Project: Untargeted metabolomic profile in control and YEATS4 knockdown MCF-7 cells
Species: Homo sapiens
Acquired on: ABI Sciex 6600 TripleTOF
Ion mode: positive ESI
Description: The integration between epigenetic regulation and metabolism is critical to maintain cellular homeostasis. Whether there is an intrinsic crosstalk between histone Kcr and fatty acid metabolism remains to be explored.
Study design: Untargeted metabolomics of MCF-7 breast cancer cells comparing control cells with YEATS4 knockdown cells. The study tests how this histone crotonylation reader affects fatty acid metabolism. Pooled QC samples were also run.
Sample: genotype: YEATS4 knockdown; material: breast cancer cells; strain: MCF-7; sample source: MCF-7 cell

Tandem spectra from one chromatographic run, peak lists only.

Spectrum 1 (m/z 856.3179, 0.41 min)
{"data": [[829.3185, 1.00], [473.9691, 0.39], [811.3143, 0.39], [784.2947, 0.20], [802.2728, 0.20], [838.3275, 0.20], [88.0405, 0.10], [149.1569, 0.10], [173.7851, 0.10], [274.9649, 0.10], [284.9915, 0.10], [285.2335, 0.10], [322.8808, 0.10], [360.1996, 0.10], [362.3338, 0.10], [394.1190, 0.10], [458.8156, 0.10], [492.9599, 0.10]]}

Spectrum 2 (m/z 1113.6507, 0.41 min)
{"data": [[1113.6493, 1.00], [606.3212, 0.43], [633.3449, 0.37], [1033.7159, 0.20], [588.3237, 0.13], [761.4821, 0.13], [838.2909, 0.13], [42.9666, 0.07], [157.9558, 0.07], [159.9847, 0.07], [178.1267, 0.07], [184.9183, 0.07], [205.8515, 0.07], [206.9277, 0.07], [214.1790, 0.07], [220.9156, 0.07], [231.2031, 0.07], [251.0001, 0.07]]}

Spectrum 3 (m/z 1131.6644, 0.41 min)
{"data": [[1131.6652, 1.00], [606.3247, 0.38], [633.3378, 0.32], [1113.6212, 0.11], [1051.7094, 0.08], [84.8938, 0.04], [263.0556, 0.04], [383.3406, 0.04], [523.9102, 0.04], [588.3237, 0.04], [1033.6888, 0.04], [92.9058, 0.02], [98.0258, 0.02], [134.9065, 0.02], [193.8529, 0.02], [194.0603, 0.02], [250.9912, 0.02], [254.8196, 0.02]]}

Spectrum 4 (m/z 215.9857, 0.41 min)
{"data": [[133.9962, 1.00], [90.0280, 0.23], [67.0488, 0.16], [83.0856, 0.08], [101.9880, 0.08], [106.0222, 0.08], [124.0313, 0.08], [130.1317, 0.08], [141.9651, 0.08], [144.0371, 0.08], [154.9967, 0.08], [169.9755, 0.08], [44.0715, 0.07], [46.0219, 0.07], [63.8925, 0.07], [148.0415, 0.07], [149.9938, 0.07], [152.1407, 0.07]]}

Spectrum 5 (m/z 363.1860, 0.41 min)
{"data": [[89.0601, 1.00], [123.0587, 1.00], [251.0646, 1.00], [51.9761, 0.50], [57.0731, 0.50], [65.9809, 0.50], [71.0875, 0.50], [81.0738, 0.50], [87.9337, 0.50], [98.9645, 0.50], [113.0442, 0.50], [114.1180, 0.50], [134.0135, 0.50], [172.9579, 0.50], [201.1344, 0.50], [214.2633, 0.50], [252.8515, 0.50], [253.2092, 0.50]]}

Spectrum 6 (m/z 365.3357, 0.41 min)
{"data": [[365.3362, 1.00], [89.0628, 0.60], [147.1214, 0.60], [157.1057, 0.60], [201.1723, 0.60], [255.2124, 0.60], [45.0342, 0.40], [71.0852, 0.40], [107.0895, 0.40], [119.0878, 0.40], [121.1038, 0.40], [133.1040, 0.40], [149.1398, 0.40], [159.1237, 0.40], [161.1422, 0.40], [189.1698, 0.40], [199.1561, 0.40], [203.1865, 0.40]]}

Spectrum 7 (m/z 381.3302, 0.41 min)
{"data": [[81.0713, 1.00], [93.0698, 1.00], [119.0893, 1.00], [159.1167, 1.00], [127.1186, 0.67], [161.1387, 0.67], [163.1483, 0.67], [226.1093, 0.67], [285.1932, 0.67], [293.2306, 0.67], [313.2689, 0.67], [43.0560, 0.33], [57.0604, 0.33], [121.1038, 0.33], [123.1180, 0.33], [133.1024, 0.33], [135.1156, 0.33], [142.9411, 0.33]]}

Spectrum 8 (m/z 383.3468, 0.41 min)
{"data": [[161.1369, 1.00], [383.3489, 0.63], [127.1154, 0.52], [95.0858, 0.38], [215.1880, 0.38], [365.3388, 0.38], [93.0725, 0.30], [109.1045, 0.30], [121.1084, 0.30], [135.1221, 0.30], [147.1266, 0.30], [163.1519, 0.30], [175.1569, 0.30], [187.1572, 0.30], [189.1620, 0.30], [203.1805, 0.30], [273.2315, 0.30], [297.2681, 0.30]]}

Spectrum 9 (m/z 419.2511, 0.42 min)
{"data": [[149.0300, 1.00], [71.0864, 0.65], [57.0710, 0.47], [85.1050, 0.47], [251.0557, 0.38], [307.1231, 0.38], [363.1823, 0.28], [43.0542, 0.19], [45.0332, 0.19], [89.0588, 0.19], [127.1550, 0.19], [161.1422, 0.19], [365.3362, 0.19], [119.0709, 0.09], [121.1038, 0.09], [125.1048, 0.09], [136.8987, 0.09], [149.1380, 0.09]]}

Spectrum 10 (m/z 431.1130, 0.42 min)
{"data": [[431.1126, 1.00], [261.0309, 0.90], [337.0663, 0.33], [257.1040, 0.11], [153.0055, 0.04], [349.1315, 0.04], [185.0693, 0.03], [256.0977, 0.03], [197.0693, 0.02], [215.9824, 0.02], [255.0911, 0.02], [129.0702, 0.01], [319.1291, 0.01], [375.1929, 0.01], [151.1027, 0.01], [347.1177, 0.01], [395.1073, 0.01]]}

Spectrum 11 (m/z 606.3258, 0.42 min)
{"data": [[431.1155, 1.00], [561.2995, 0.72], [261.0286, 0.67], [588.3168, 0.37], [579.3082, 0.36], [606.3281, 0.27], [337.0612, 0.18], [257.1085, 0.10], [363.3136, 0.10], [381.3236, 0.10], [215.9866, 0.06], [349.1446, 0.06], [478.2007, 0.06], [559.2869, 0.06], [603.6664, 0.06], [159.1237, 0.03], [172.9025, 0.03], [174.1818, 0.03]]}

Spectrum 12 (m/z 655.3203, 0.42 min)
{"data": [[272.9783, 1.00], [655.3298, 0.31], [466.2660, 0.15], [561.3262, 0.15], [579.3082, 0.15], [588.3134, 0.15], [606.3143, 0.15], [61.9596, 0.08], [79.9804, 0.08], [139.9626, 0.08], [240.1150, 0.08], [289.2206, 0.08], [306.9557, 0.08], [354.3291, 0.08], [356.7803, 0.08], [360.3836, 0.08], [383.3461, 0.08], [384.0536, 0.08]]}

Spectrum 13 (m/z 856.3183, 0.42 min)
{"data": [[829.2942, 1.00], [856.3230, 0.47], [473.9691, 0.25], [811.2903, 0.18], [838.3113, 0.14], [272.9853, 0.09], [784.2947, 0.09], [802.2848, 0.09], [41.9347, 0.05], [60.9757, 0.05], [70.9715, 0.05], [89.9856, 0.05], [96.0599, 0.05], [145.1219, 0.05], [175.1458, 0.05], [225.1594, 0.05], [309.3462, 0.05], [319.2923, 0.05]]}

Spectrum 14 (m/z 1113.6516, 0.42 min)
{"data": [[1113.6587, 1.00], [633.3378, 0.37], [829.3347, 0.25], [856.3230, 0.25], [49.0233, 0.12], [57.0402, 0.12], [123.0244, 0.12], [156.9207, 0.12], [218.8649, 0.12], [302.7083, 0.12], [341.0956, 0.12], [356.8865, 0.12], [359.1068, 0.12], [365.1535, 0.12], [385.0292, 0.12], [439.6841, 0.12], [460.2466, 0.12], [470.0304, 0.12]]}

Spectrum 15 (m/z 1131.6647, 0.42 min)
{"data": [[1131.6652, 1.00], [606.3281, 0.86], [633.3378, 0.41], [1113.6306, 0.22], [1051.7094, 0.17], [469.1168, 0.11], [1033.7250, 0.11], [58.9138, 0.06], [75.8842, 0.06], [117.9739, 0.06], [159.1220, 0.06], [167.2104, 0.06], [175.0119, 0.06], [242.2648, 0.06], [250.9934, 0.06], [254.3084, 0.06], [347.2250, 0.06], [359.6556, 0.06]]}

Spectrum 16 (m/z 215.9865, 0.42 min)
{"data": [[133.9978, 1.00], [90.0280, 0.08], [141.9735, 0.08], [106.0236, 0.06], [106.9895, 0.06], [63.0171, 0.04], [78.0309, 0.04], [94.9853, 0.04], [137.9915, 0.04], [149.9921, 0.04], [153.9714, 0.04], [169.9627, 0.04], [55.0166, 0.02], [68.9726, 0.02], [70.9887, 0.02], [92.9555, 0.02], [107.9715, 0.02], [108.9917, 0.02]]}

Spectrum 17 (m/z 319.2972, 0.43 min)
{"data": [[89.0628, 1.00], [45.0379, 0.43], [57.0710, 0.34], [134.0070, 0.34], [157.0528, 0.26], [71.0911, 0.17], [95.0899, 0.17], [170.0500, 0.17], [43.0533, 0.09], [47.9536, 0.09], [67.0561, 0.09], [69.0711, 0.09], [81.0726, 0.09], [85.0609, 0.09], [101.0091, 0.09], [106.0262, 0.09], [115.0447, 0.09], [124.8989, 0.09]]}

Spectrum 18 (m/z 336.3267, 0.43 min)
{"data": [[89.0628, 1.00], [81.0700, 0.50], [57.0720, 0.38], [45.0351, 0.28], [67.0561, 0.22], [151.0976, 0.22], [55.0549, 0.17], [69.0699, 0.17], [71.0887, 0.17], [85.1050, 0.17], [93.0698, 0.17], [99.1239, 0.17], [109.1030, 0.17], [133.1007, 0.17], [83.0855, 0.11], [95.0913, 0.11], [97.1096, 0.11], [113.1368, 0.11]]}

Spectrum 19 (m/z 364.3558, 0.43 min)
{"data": [[45.0332, 1.00], [89.0654, 0.80], [133.0910, 0.60], [46.0375, 0.40], [57.0710, 0.40], [69.0688, 0.40], [85.1076, 0.40], [113.1353, 0.40], [287.2641, 0.40], [319.3325, 0.40], [71.0911, 0.20], [72.0887, 0.20], [77.8829, 0.20], [81.0726, 0.20], [84.0465, 0.20], [85.9016, 0.20], [86.9494, 0.20], [90.0669, 0.20]]}

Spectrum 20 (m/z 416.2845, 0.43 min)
{"data": [[89.0614, 1.00], [151.0993, 0.71], [133.0894, 0.35], [319.2898, 0.22], [71.0875, 0.17], [85.1024, 0.17], [45.0360, 0.11], [57.0699, 0.11], [107.0779, 0.11], [119.0878, 0.11], [47.0634, 0.06], [50.0420, 0.06], [62.9091, 0.06], [73.0657, 0.06], [97.1027, 0.06], [99.0274, 0.06], [101.8555, 0.06], [111.1159, 0.06]]}

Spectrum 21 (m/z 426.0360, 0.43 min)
{"data": [[426.0386, 1.00], [409.0106, 0.07], [390.0617, 0.07], [145.0678, 0.07], [173.0966, 0.03], [119.0648, 0.02], [144.0556, 0.01], [174.1076, 0.01], [252.9364, 0.01], [363.0484, 0.01], [132.0732, 0.01], [176.9582, 0.01], [307.9734, 0.01], [104.0500, 0.01], [156.0663, 0.01], [185.0846, 0.01], [186.0993, 0.01], [332.9687, 0.01]]}

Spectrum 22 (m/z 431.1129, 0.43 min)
{"data": [[431.1097, 1.00], [261.0309, 0.96], [337.0663, 0.43], [426.0328, 0.33], [215.9866, 0.22], [257.1085, 0.11], [185.0635, 0.07], [349.1367, 0.04], [350.1485, 0.04], [153.0073, 0.03], [375.1848, 0.03], [390.0617, 0.03], [409.0078, 0.03], [145.0678, 0.02], [197.0712, 0.02], [197.9699, 0.02], [109.0325, 0.02], [119.0602, 0.02]]}

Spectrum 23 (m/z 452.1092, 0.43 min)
{"data": [[431.1126, 1.00], [410.0942, 0.73], [370.1305, 0.62], [261.0286, 0.33], [328.1268, 0.28], [89.0628, 0.23], [337.0689, 0.18], [356.0613, 0.18], [71.0875, 0.14], [133.0926, 0.14], [239.1534, 0.14], [45.0332, 0.09], [85.1063, 0.09], [136.0663, 0.09], [146.0767, 0.09], [197.0653, 0.09], [360.0529, 0.09], [374.0885, 0.09]]}

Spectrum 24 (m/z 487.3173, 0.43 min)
{"data": [[375.1875, 1.00], [431.2556, 0.32], [319.1266, 0.09], [89.0628, 0.05], [57.0710, 0.04], [263.0624, 0.04], [476.7175, 0.04], [58.0487, 0.02], [106.0117, 0.02], [112.0125, 0.02], [133.0861, 0.02], [152.0059, 0.02], [158.0442, 0.02], [165.8882, 0.02], [191.1134, 0.02], [207.9742, 0.02], [213.1313, 0.02], [229.0031, 0.02]]}

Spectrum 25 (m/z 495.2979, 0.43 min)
{"data": [[351.1748, 1.00], [253.1980, 0.46], [375.1902, 0.30], [431.2498, 0.22], [495.2935, 0.22], [69.0734, 0.15], [73.0681, 0.15], [97.0653, 0.15], [109.1015, 0.15], [123.1211, 0.15], [149.1363, 0.15], [213.1724, 0.15], [415.3418, 0.15], [424.8096, 0.15], [487.2322, 0.15], [115.0779, 0.07], [121.1069, 0.07], [125.0969, 0.07]]}

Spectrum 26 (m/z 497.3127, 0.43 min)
{"data": [[353.1924, 1.00], [497.3098, 0.40], [161.1387, 0.13], [255.2213, 0.13], [69.0723, 0.09], [97.0653, 0.09], [351.1775, 0.09], [479.3047, 0.09], [73.0657, 0.06], [115.0779, 0.06], [123.1227, 0.06], [273.2292, 0.06], [285.2596, 0.06], [399.3452, 0.06], [415.3619, 0.06], [55.9816, 0.03], [144.8478, 0.03], [145.1033, 0.03]]}

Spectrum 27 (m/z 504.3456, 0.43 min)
{"data": [[431.2556, 1.00], [375.1820, 0.67], [487.3098, 0.51], [407.3553, 0.13], [89.0614, 0.08], [133.0910, 0.08], [251.0557, 0.08], [71.0923, 0.06], [239.1665, 0.06], [319.1291, 0.06], [353.2030, 0.06], [57.0752, 0.04], [73.0657, 0.04], [151.1062, 0.04], [161.1404, 0.04], [252.0677, 0.04], [269.0729, 0.04], [377.1909, 0.04]]}

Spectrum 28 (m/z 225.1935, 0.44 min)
{"data": [[71.0455, 1.00], [207.1347, 1.00], [85.8872, 0.50], [96.0332, 0.50], [99.0392, 0.50], [105.0247, 0.50], [111.0598, 0.50], [123.1097, 0.50], [197.0705, 0.50], [197.2185, 0.50], [201.1673, 0.50], [207.0275, 0.50], [152.1165, 0.43], [153.8738, 0.43], [155.0265, 0.43], [157.8934, 0.43], [158.0453, 0.43], [163.0146, 0.43]]}

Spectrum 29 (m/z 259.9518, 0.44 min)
{"data": [[135.0829, 1.00], [43.0579, 0.50], [65.8851, 0.50], [66.9019, 0.50], [69.0676, 0.50], [122.0614, 0.50], [137.0435, 0.50], [151.0751, 0.50], [153.0977, 0.50], [163.0675, 0.50], [165.8050, 0.50], [180.0564, 0.50], [196.1825, 0.50], [208.1039, 0.50], [226.1854, 0.50], [249.0179, 0.50], [177.1340, 0.43], [177.9167, 0.43]]}

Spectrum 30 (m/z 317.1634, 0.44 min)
{"data": [[147.0873, 1.00], [57.0699, 0.34], [119.0954, 0.17], [121.0682, 0.17], [149.1054, 0.17], [205.0357, 0.17], [72.9288, 0.08], [83.0894, 0.08], [91.0593, 0.08], [95.0831, 0.08], [97.0404, 0.08], [105.0704, 0.08], [113.0068, 0.08], [138.8724, 0.08], [157.1391, 0.08], [175.0081, 0.08], [183.7963, 0.08], [186.0782, 0.08]]}

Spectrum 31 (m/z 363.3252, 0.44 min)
{"data": [[45.0351, 1.00], [57.0699, 0.67], [89.0628, 0.67], [123.0556, 0.67], [157.1039, 0.67], [69.0711, 0.33], [71.0852, 0.33], [76.9296, 0.33], [85.0272, 0.33], [119.0908, 0.33], [121.8473, 0.33], [133.0732, 0.33], [152.0284, 0.33], [157.8817, 0.33], [175.9576, 0.33], [205.0297, 0.33], [208.1485, 0.33], [233.1668, 0.33]]}

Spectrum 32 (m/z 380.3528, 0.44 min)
{"data": [[89.0628, 1.00], [45.0342, 0.37], [133.0861, 0.37], [57.0731, 0.18], [71.0875, 0.18], [85.0998, 0.18], [107.0735, 0.18], [177.1116, 0.18], [195.1229, 0.18], [316.2285, 0.18], [41.0377, 0.09], [87.0464, 0.09], [99.1197, 0.09], [113.0576, 0.09], [127.1518, 0.09], [137.0994, 0.09], [147.1504, 0.09], [167.7942, 0.09]]}

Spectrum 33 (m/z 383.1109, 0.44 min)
{"data": [[261.0286, 1.00], [383.1123, 0.49], [289.0677, 0.19], [355.0755, 0.10], [273.0968, 0.05], [302.1487, 0.04], [153.0055, 0.03], [274.1150, 0.03], [169.0746, 0.03], [197.0712, 0.03], [109.0340, 0.02], [141.0772, 0.02], [181.0723, 0.02], [245.1059, 0.02], [255.0911, 0.02], [257.1085, 0.02], [271.0869, 0.02], [299.1247, 0.02]]}

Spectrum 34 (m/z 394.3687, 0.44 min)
{"data": [[261.0309, 1.00], [383.1123, 0.65], [273.1014, 0.33], [289.0629, 0.33], [85.1037, 0.22], [133.0861, 0.22], [355.0887, 0.22], [45.0360, 0.11], [87.0451, 0.11], [89.0654, 0.11], [113.0591, 0.11], [119.1460, 0.11], [120.0990, 0.11], [153.0107, 0.11], [169.0710, 0.11], [169.2117, 0.11], [181.0780, 0.11], [183.1642, 0.11]]}

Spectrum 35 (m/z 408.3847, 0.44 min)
{"data": [[89.0654, 1.00], [133.0845, 1.00], [99.1211, 0.67], [57.0742, 0.33], [142.9462, 0.33], [149.0214, 0.33], [161.9353, 0.33], [195.1229, 0.33], [197.1995, 0.33], [223.0702, 0.33], [261.8944, 0.33], [271.1725, 0.33], [293.0862, 0.33], [307.7934, 0.33], [311.0516, 0.33], [336.2128, 0.33], [343.6961, 0.33], [262.0946, 0.29]]}

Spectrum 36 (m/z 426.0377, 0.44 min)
{"data": [[426.0386, 1.00], [409.0106, 0.07], [390.0589, 0.05], [145.0678, 0.04], [173.1021, 0.02], [144.0607, 0.01], [119.0663, 0.01], [94.0703, 0.01], [185.0846, 0.01], [174.1076, 0.01], [252.9297, 0.01], [176.9564, 0.01], [158.0760, 0.01], [363.0484, 0.01]]}

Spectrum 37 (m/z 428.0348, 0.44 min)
{"data": [[428.0338, 1.00], [426.0328, 0.08], [411.0054, 0.07], [145.0644, 0.04], [390.0589, 0.03], [392.0544, 0.03], [144.0624, 0.02], [173.0984, 0.02], [119.0617, 0.02], [174.1095, 0.01], [409.0135, 0.01], [178.9567, 0.01], [254.9228, 0.01], [185.0884, 0.01], [365.0407, 0.01]]}

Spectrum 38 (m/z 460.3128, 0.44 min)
{"data": [[428.0309, 1.00], [89.0614, 0.16], [363.3163, 0.12], [195.1288, 0.10], [133.0910, 0.09], [411.0111, 0.06], [390.0589, 0.04], [145.0678, 0.04], [57.0720, 0.03], [71.0875, 0.03], [85.1024, 0.03], [392.0571, 0.03], [177.1209, 0.02], [45.0360, 0.02], [107.0750, 0.02], [144.0657, 0.02], [151.1027, 0.02], [169.2026, 0.02]]}

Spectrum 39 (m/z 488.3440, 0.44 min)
{"data": [[195.1308, 1.00], [363.3216, 1.00], [391.3618, 1.00], [89.0654, 0.75], [45.0332, 0.50], [327.2745, 0.50], [376.1926, 0.50], [415.2358, 0.50], [446.9752, 0.50], [83.0497, 0.25], [85.1050, 0.25], [109.0032, 0.25], [113.1323, 0.25], [133.0942, 0.25], [151.1027, 0.25], [160.0380, 0.25], [177.1247, 0.25], [198.2251, 0.25]]}

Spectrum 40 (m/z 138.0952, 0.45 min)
{"data": [[94.0576, 1.00], [64.0667, 0.50], [65.0151, 0.50], [66.0355, 0.50], [67.0189, 0.50], [78.0333, 0.50], [79.0459, 0.50], [81.0462, 0.50], [96.0759, 0.50], [97.0301, 0.50], [105.0621, 0.50], [111.0094, 0.50], [120.0371, 0.50], [41.9346, 0.43], [43.0162, 0.43], [47.9854, 0.43], [58.0649, 0.43], [63.9318, 0.43]]}

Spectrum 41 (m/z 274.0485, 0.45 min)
{"data": [[134.0672, 1.00], [135.0453, 0.50], [142.0436, 0.50], [152.0752, 0.50], [67.9706, 0.25], [82.9920, 0.25], [107.0488, 0.25], [125.0718, 0.25], [126.0465, 0.25], [129.0718, 0.25], [151.0285, 0.25], [156.0435, 0.25], [181.0780, 0.25], [191.0863, 0.25], [208.0127, 0.25], [214.0309, 0.25], [229.0754, 0.25], [232.0287, 0.25]]}

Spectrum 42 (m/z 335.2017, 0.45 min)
{"data": [[81.0726, 1.00], [95.0872, 1.00], [69.0734, 0.80], [83.0906, 0.80], [57.0710, 0.60], [97.1027, 0.60], [101.0642, 0.60], [135.1205, 0.60], [41.0386, 0.40], [43.0560, 0.40], [55.0549, 0.40], [67.0607, 0.40], [85.1063, 0.40], [93.0739, 0.40], [107.0866, 0.40], [121.1053, 0.40], [137.1356, 0.40], [149.1346, 0.40]]}

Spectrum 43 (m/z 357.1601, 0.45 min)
{"data": [[107.0532, 1.00], [115.0417, 1.00], [121.0898, 1.00], [44.9945, 0.50], [105.0401, 0.50], [106.8715, 0.50], [116.8637, 0.50], [136.0696, 0.50], [143.1092, 0.50], [149.1003, 0.50], [165.1325, 0.50], [213.1765, 0.50], [225.9614, 0.50], [226.1854, 0.50], [229.1073, 0.50], [250.9978, 0.50], [261.2875, 0.50], [262.2630, 0.50]]}

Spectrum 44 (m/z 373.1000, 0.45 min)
{"data": [[137.0896, 1.00], [136.0795, 0.29], [108.0457, 0.28], [109.0546, 0.20], [92.0544, 0.12], [120.0467, 0.09], [80.0521, 0.07], [328.0580, 0.07], [93.0630, 0.06], [172.0424, 0.06], [356.0905, 0.06], [94.0690, 0.04], [123.0665, 0.04], [327.0686, 0.04], [43.0192, 0.03], [91.0593, 0.03], [118.0716, 0.03], [121.0574, 0.03]]}

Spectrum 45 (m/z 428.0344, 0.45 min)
{"data": [[428.0338, 1.00], [411.0026, 0.09], [145.0661, 0.06], [392.0488, 0.03], [390.0506, 0.03], [144.0607, 0.02], [173.0966, 0.02], [119.0632, 0.01], [178.9567, 0.01], [254.9318, 0.01], [118.0579, 0.01], [132.0699, 0.01], [133.0813, 0.01], [137.0945, 0.01], [174.1113, 0.01], [156.0786, 0.01]]}

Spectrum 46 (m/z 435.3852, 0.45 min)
{"data": [[428.0338, 1.00], [411.0140, 0.06], [173.0910, 0.05], [45.0342, 0.03], [89.0628, 0.03], [119.0617, 0.03], [145.0661, 0.03], [174.1020, 0.03], [241.1898, 0.03], [390.0728, 0.03], [392.0738, 0.03], [397.8160, 0.03], [426.7177, 0.03], [40.9504, 0.02], [71.0840, 0.02], [84.9547, 0.02], [85.9146, 0.02], [144.0556, 0.02]]}

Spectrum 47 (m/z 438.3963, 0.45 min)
{"data": [[133.0910, 1.00], [71.0875, 0.67], [85.1037, 0.67], [89.0641, 0.67], [239.1578, 0.67], [421.3639, 0.67], [57.0710, 0.33], [95.0899, 0.33], [159.1007, 0.33], [177.1004, 0.33], [193.8725, 0.33], [196.9410, 0.33], [211.9635, 0.33], [279.9134, 0.33], [292.9154, 0.33], [294.0445, 0.33], [307.2315, 0.33], [309.8605, 0.33]]}

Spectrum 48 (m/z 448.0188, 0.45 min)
{"data": [[71.0887, 1.00], [149.0300, 1.00], [261.8353, 1.00], [412.0631, 1.00], [70.0910, 0.50], [73.0885, 0.50], [73.9876, 0.50], [85.1037, 0.50], [115.0568, 0.50], [123.1180, 0.50], [150.0336, 0.50], [166.8671, 0.50], [184.0993, 0.50], [187.0841, 0.50], [225.2500, 0.50], [225.8833, 0.50], [243.9367, 0.50], [275.0558, 0.50]]}

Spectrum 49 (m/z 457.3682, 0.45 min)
{"data": [[457.3718, 1.00], [147.0601, 0.33], [223.7970, 0.33], [227.0952, 0.33], [227.7585, 0.33], [273.9335, 0.33], [285.1979, 0.33], [311.2747, 0.33], [316.7610, 0.33], [344.2513, 0.33], [356.0268, 0.33], [414.0425, 0.33], [439.0714, 0.33], [452.0166, 0.33], [299.3191, 0.29], [303.1290, 0.29], [303.2514, 0.29], [303.6921, 0.29]]}

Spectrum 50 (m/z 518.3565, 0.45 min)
{"data": [[421.3725, 1.00], [89.0614, 0.48], [133.0861, 0.48], [159.0741, 0.48], [518.3632, 0.48], [314.1078, 0.32], [381.3154, 0.32], [457.3658, 0.32], [45.0323, 0.16], [61.9010, 0.16], [111.1174, 0.16], [123.8520, 0.16], [143.0151, 0.16], [145.0187, 0.16], [161.9085, 0.16], [177.1228, 0.16], [185.8003, 0.16], [187.1514, 0.16]]}

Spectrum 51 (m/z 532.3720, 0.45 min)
{"data": [[143.0252, 1.00], [435.3864, 0.45], [426.0444, 0.26], [89.0628, 0.19], [285.2928, 0.19], [329.2300, 0.19], [105.0027, 0.13], [133.0991, 0.13], [472.3397, 0.13], [55.0215, 0.06], [57.0550, 0.06], [71.0899, 0.06], [75.0333, 0.06], [83.0906, 0.06], [85.1063, 0.06], [97.1082, 0.06], [115.0281, 0.06], [139.8280, 0.06]]}

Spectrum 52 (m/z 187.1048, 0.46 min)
{"data": [[81.0386, 1.00], [119.0583, 0.50], [40.0640, 0.25], [58.9916, 0.25], [77.0360, 0.25], [88.0192, 0.25], [104.0433, 0.25], [159.0628, 0.25], [111.1086, 0.21], [124.0486, 0.21], [126.0380, 0.21], [126.8740, 0.21], [128.9337, 0.21], [129.8993, 0.21], [130.1012, 0.21], [131.0358, 0.21], [132.1723, 0.21], [133.1370, 0.21]]}

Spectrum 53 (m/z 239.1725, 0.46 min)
{"data": [[125.0749, 1.00], [55.0194, 0.50], [59.0488, 0.50], [91.9277, 0.50], [107.0416, 0.50], [119.0985, 0.50], [123.0587, 0.50], [126.0528, 0.50], [139.0364, 0.50], [147.0464, 0.50], [153.0716, 0.50], [165.0801, 0.50], [198.9678, 0.50], [205.0317, 0.50], [221.0994, 0.50], [163.0747, 0.43], [163.9769, 0.43], [164.0903, 0.43]]}

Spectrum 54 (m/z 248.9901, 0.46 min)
{"data": [[62.9849, 1.00], [57.0731, 0.23], [45.0662, 0.12], [69.0711, 0.12], [81.0346, 0.12], [100.0383, 0.12], [110.0637, 0.12], [112.0289, 0.12], [123.0556, 0.12], [125.9408, 0.12], [137.0961, 0.12], [151.8119, 0.12], [152.1116, 0.12], [161.1012, 0.12], [176.0676, 0.12], [186.8727, 0.12], [206.0734, 0.12], [206.9236, 0.12]]}

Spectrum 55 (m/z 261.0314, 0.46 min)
{"data": [[141.0721, 1.00], [181.1121, 0.67], [46.0642, 0.33], [60.0410, 0.33], [82.8935, 0.33], [83.0906, 0.33], [93.0400, 0.33], [125.9345, 0.33], [136.0434, 0.33], [168.1768, 0.33], [180.0847, 0.33], [187.0245, 0.33], [201.0268, 0.33], [209.0924, 0.33], [211.0213, 0.33], [212.8709, 0.33], [219.1582, 0.33], [233.0810, 0.33]]}

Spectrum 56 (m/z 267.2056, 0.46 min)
{"data": [[196.9686, 1.00], [223.9842, 1.00], [98.9840, 0.50], [111.0863, 0.50], [57.0699, 0.25], [95.0886, 0.25], [101.0812, 0.25], [116.9595, 0.25], [124.0507, 0.25], [129.9466, 0.25], [132.9597, 0.25], [136.0434, 0.25], [145.0948, 0.25], [147.0499, 0.25], [151.0285, 0.25], [152.0388, 0.25], [153.1533, 0.25], [170.0757, 0.25]]}

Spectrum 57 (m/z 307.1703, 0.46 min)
{"data": [[69.0699, 1.00], [95.0872, 0.73], [55.0539, 0.69], [93.0725, 0.61], [81.0738, 0.60], [109.1015, 0.59], [83.0894, 0.52], [121.1053, 0.51], [85.0674, 0.50], [71.0484, 0.33], [107.0910, 0.33], [135.1221, 0.33], [67.0561, 0.31], [101.0614, 0.21], [43.0542, 0.19], [57.0720, 0.19], [79.0568, 0.19], [97.0985, 0.19]]}

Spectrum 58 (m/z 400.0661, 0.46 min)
{"data": [[136.0696, 1.00], [306.0281, 0.80], [108.9049, 0.60], [331.8848, 0.60], [57.0752, 0.40], [67.0526, 0.40], [81.0738, 0.40], [83.0868, 0.40], [149.1380, 0.40], [349.2313, 0.40], [358.9071, 0.40], [44.0633, 0.20], [59.0542, 0.20], [67.9695, 0.20], [69.0688, 0.20], [71.0508, 0.20], [95.0817, 0.20], [101.0670, 0.20]]}

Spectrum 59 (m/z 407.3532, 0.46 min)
{"data": [[251.9048, 1.00], [149.0334, 0.50], [149.9802, 0.50], [187.1245, 0.50], [223.0723, 0.50], [228.1426, 0.50], [235.0591, 0.50], [261.0354, 0.50], [269.1928, 0.50], [282.7019, 0.50], [287.2165, 0.50], [311.3665, 0.50], [368.8177, 0.50], [236.9050, 0.43], [237.1300, 0.43], [240.1041, 0.43], [240.2653, 0.43], [242.0877, 0.43]]}

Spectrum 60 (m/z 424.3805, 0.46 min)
{"data": [[89.0601, 1.00], [45.0360, 0.50], [57.0688, 0.50], [69.0688, 0.50], [71.0852, 0.50], [85.1063, 0.50], [133.0926, 0.50], [73.0645, 0.25], [102.9363, 0.25], [111.1159, 0.25], [113.1338, 0.25], [114.0355, 0.25], [116.0539, 0.25], [151.0958, 0.25], [152.8404, 0.25], [177.0966, 0.25], [227.8837, 0.25], [229.2265, 0.25]]}

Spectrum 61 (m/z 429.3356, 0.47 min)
{"data": [[146.0716, 1.00], [411.0054, 1.00], [412.0146, 1.00], [45.0370, 0.50], [57.0688, 0.50], [67.0607, 0.50], [73.0465, 0.50], [98.0648, 0.50], [119.0740, 0.50], [131.0496, 0.50], [132.0764, 0.50], [145.0627, 0.50], [151.0613, 0.50], [165.0963, 0.50], [173.0984, 0.50], [179.0451, 0.50], [181.0950, 0.50], [185.0425, 0.50]]}

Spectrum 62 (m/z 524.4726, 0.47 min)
{"data": [[429.0404, 1.00], [123.0852, 0.67], [46.0661, 0.33], [51.9153, 0.33], [89.0654, 0.33], [102.9934, 0.33], [133.0975, 0.33], [138.0406, 0.33], [158.0265, 0.33], [171.1698, 0.33], [177.1228, 0.33], [189.1756, 0.33], [203.2426, 0.33], [225.2353, 0.33], [277.2838, 0.33], [287.1403, 0.33], [324.9751, 0.33], [350.2011, 0.33]]}

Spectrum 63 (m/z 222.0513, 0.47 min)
{"data": [[87.0424, 1.00], [207.1185, 0.67], [100.0108, 0.33], [167.1021, 0.33], [60.9888, 0.29], [78.8948, 0.29], [81.8871, 0.29], [82.0105, 0.29], [83.0011, 0.29], [89.0864, 0.29], [89.8934, 0.29], [97.0384, 0.29], [101.0507, 0.29], [101.8759, 0.29], [148.1493, 0.29], [150.8141, 0.29], [151.0524, 0.29], [151.9449, 0.29]]}

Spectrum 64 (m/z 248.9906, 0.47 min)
{"data": [[62.9815, 1.00], [87.0438, 0.25], [161.0798, 0.25], [59.0498, 0.12], [64.8964, 0.12], [67.0745, 0.12], [95.0488, 0.12], [96.0723, 0.12], [116.0872, 0.12], [123.0120, 0.12], [125.9314, 0.12], [129.0351, 0.12], [176.0527, 0.12], [203.0944, 0.12], [238.9731, 0.12], [162.0766, 0.11], [164.0543, 0.11], [165.1000, 0.11]]}

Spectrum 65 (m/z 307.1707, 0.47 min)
{"data": [[69.0723, 1.00], [81.0688, 0.88], [95.0913, 0.83], [55.0559, 0.73], [67.0572, 0.73], [71.0899, 0.45], [83.0855, 0.42], [109.1074, 0.35], [57.0720, 0.27], [93.0739, 0.27], [99.0819, 0.27], [101.0614, 0.27], [79.0581, 0.21], [97.1013, 0.21], [107.0895, 0.21], [121.1053, 0.21], [135.1221, 0.21], [139.1143, 0.21]]}

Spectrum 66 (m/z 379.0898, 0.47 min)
{"data": [[69.0734, 1.00], [135.1205, 1.00], [136.0844, 1.00], [143.1126, 1.00], [156.0540, 1.00], [158.0618, 1.00], [223.0387, 1.00], [362.0690, 1.00], [45.0549, 0.50], [71.0840, 0.50], [81.0700, 0.50], [91.0579, 0.50], [97.0418, 0.50], [101.0557, 0.50], [107.0852, 0.50], [124.0789, 0.50], [172.0350, 0.50], [178.9755, 0.50]]}

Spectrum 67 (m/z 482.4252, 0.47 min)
{"data": [[359.2054, 1.00], [89.0641, 0.67], [113.1413, 0.67], [133.0926, 0.67], [177.1247, 0.67], [68.0390, 0.33], [71.0852, 0.33], [117.0932, 0.33], [156.0488, 0.33], [170.0005, 0.33], [229.1605, 0.33], [267.0826, 0.33], [283.1960, 0.33], [367.8143, 0.33], [369.1470, 0.33], [384.3126, 0.33], [395.1213, 0.33], [407.4943, 0.33]]}

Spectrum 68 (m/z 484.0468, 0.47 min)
{"data": [[303.0067, 1.00], [138.9967, 0.18], [302.0241, 0.12], [124.0804, 0.06], [137.0172, 0.06], [141.0137, 0.06], [147.0839, 0.06], [198.9361, 0.06], [227.1333, 0.06], [306.7612, 0.06], [350.1642, 0.06], [351.9311, 0.06], [438.0266, 0.06], [482.3648, 0.06], [305.2492, 0.05], [308.9558, 0.05], [314.3618, 0.05], [318.0905, 0.05]]}

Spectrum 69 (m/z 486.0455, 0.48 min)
{"data": [[305.0087, 1.00], [486.0386, 0.68], [303.0140, 0.55], [304.0326, 0.33], [290.0194, 0.22], [117.0765, 0.11], [139.0033, 0.11], [140.9937, 0.11], [143.0924, 0.11], [150.1455, 0.11], [174.9561, 0.11], [191.8758, 0.11], [239.2469, 0.11], [285.0271, 0.11], [302.0216, 0.11], [365.4463, 0.11], [373.1785, 0.11], [410.2764, 0.11]]}

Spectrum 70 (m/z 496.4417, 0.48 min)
{"data": [[89.0628, 1.00], [133.0926, 0.67], [135.0208, 0.67], [177.1247, 0.67], [283.1888, 0.67], [479.4247, 0.67], [45.0342, 0.33], [49.0321, 0.33], [54.0274, 0.33], [83.0868, 0.33], [95.0886, 0.33], [111.0478, 0.33], [125.0560, 0.33], [127.1201, 0.33], [146.0070, 0.33], [165.1776, 0.33], [239.1556, 0.33], [259.8084, 0.33]]}

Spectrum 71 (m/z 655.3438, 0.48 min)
{"data": [[655.3442, 1.00], [599.2720, 0.42], [321.3951, 0.28], [637.6636, 0.28], [638.1570, 0.28], [638.3239, 0.28], [95.9277, 0.14], [143.1260, 0.14], [238.1460, 0.14], [246.9487, 0.14], [350.9405, 0.14], [410.3561, 0.14], [447.9056, 0.14], [466.7881, 0.14], [539.5884, 0.14], [543.1854, 0.14], [562.3922, 0.14], [604.0775, 0.14]]}

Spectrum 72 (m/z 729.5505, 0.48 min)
{"data": [[575.5259, 1.00], [563.2290, 0.17], [655.3226, 0.11], [64.9688, 0.06], [113.0516, 0.06], [135.0943, 0.06], [143.0638, 0.06], [165.0981, 0.06], [193.0261, 0.06], [213.1601, 0.06], [222.0282, 0.06], [267.3054, 0.06], [310.1228, 0.06], [324.2181, 0.06], [341.0100, 0.06], [371.9822, 0.06], [393.3438, 0.06], [402.1050, 0.06]]}

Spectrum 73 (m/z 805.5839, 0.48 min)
{"data": [[651.5684, 1.00], [575.5427, 0.25], [788.5708, 0.13], [46.0270, 0.06], [94.9365, 0.06], [142.0939, 0.06], [143.0991, 0.06], [145.0779, 0.06], [194.0251, 0.06], [201.1643, 0.06], [212.2480, 0.06], [219.2248, 0.06], [237.9574, 0.06], [261.7148, 0.06], [269.2274, 0.06], [286.2764, 0.06], [293.0838, 0.06], [293.2474, 0.06]]}

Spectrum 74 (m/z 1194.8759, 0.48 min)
{"data": [[1194.8728, 1.00], [953.5797, 0.03], [1121.7635, 0.02], [731.4420, 0.02], [897.5295, 0.02], [651.5720, 0.01], [729.3264, 0.01], [785.3853, 0.01], [841.4637, 0.01], [1177.8630, 0.01], [361.3500, 0.01], [787.5056, 0.01], [1157.0089, 0.01], [1191.2031, 0.01]]}
